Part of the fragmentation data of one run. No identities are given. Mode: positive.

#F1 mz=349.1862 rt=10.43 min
{"mz": [349.187,179.074,277.115,210.154,305.042,193.116,205.937],
 "intensity": [100,53,43,36,36,31,4]}

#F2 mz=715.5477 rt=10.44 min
{"mz": [647.565,648.568,226.955,649.571,170.056,466.866,275.200,150.132,713.459,230.936],
 "intensity": [100,55,39,31,24,22,19,18,17,17]}

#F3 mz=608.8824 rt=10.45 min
{"mz": [200.953,336.934,135.005,265.958,129.986,378.920,310.334,568.426,226.959,158.961],
 "intensity": [100,28,26,24,23,16,15,14,14,13]}

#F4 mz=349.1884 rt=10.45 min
{"mz": [349.187,293.140,242.046,257.076,347.184,243.063,336.170,347.158],
 "intensity": [100,26,25,24,23,22,22,18]}

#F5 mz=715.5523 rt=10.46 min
{"mz": [647.568,648.566,226.961,336.930,649.568,242.931,649.608,556.837,211.092,534.836],
 "intensity": [100,44,41,21,18,18,17,16,14,14]}

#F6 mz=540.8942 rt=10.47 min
{"mz": [200.955,135.004,129.989,195.102,197.974,537.633,158.966,162.938,265.970,508.312],
 "intensity": [100,29,26,19,19,17,15,15,14,14]}

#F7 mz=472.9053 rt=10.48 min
{"mz": [200.954,233.111,135.004,226.949,427.378,129.985,134.021,203.993,310.902,319.235],
 "intensity": [100,33,31,30,29,26,26,26,25,24]}

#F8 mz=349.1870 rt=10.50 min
{"mz": [349.186,158.966,123.080,185.101,184.076,213.002,292.166,291.228],
 "intensity": [100,21,20,20,19,19,17,13]}

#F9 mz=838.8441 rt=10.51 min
{"mz": [430.914,226.952,362.930,498.909,294.940,566.922,773.552,772.542,200.955,265.969],
 "intensity": [100,90,63,31,31,28,26,25,20,19]}

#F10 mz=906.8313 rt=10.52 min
{"mz": [430.918,226.953,363.932,566.899,362.930,634.891,502.871,791.909,567.914,770.501],
 "intensity": [100,95,58,57,50,39,33,29,29,28]}

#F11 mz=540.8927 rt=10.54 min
{"mz": [200.953,226.952,336.930,270.979,158.967,404.923,129.987,268.940,537.629,266.972],
 "intensity": [100,63,58,46,37,25,25,24,24,23]}

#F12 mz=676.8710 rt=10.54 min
{"mz": [200.953,270.979,226.947,265.964,404.913,150.132,314.284,197.984,628.417,642.423],
 "intensity": [100,67,62,46,35,26,24,22,22,21]}

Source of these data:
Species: Homo sapiens
Acquired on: maXis
Study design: Longitudinal sputum samples from a single cystic fibrosis patient over about four years, covering four pulmonary exacerbation events. The study asks whether lipids and other metabolites track exacerbation, treatment and stable states in this individual.
Material: sputum
Method: maXis qTOF, positive mode
Clinical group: cystic fibrosis
Extract: ethyl acetate then methanol
Project: 4y longitudinal
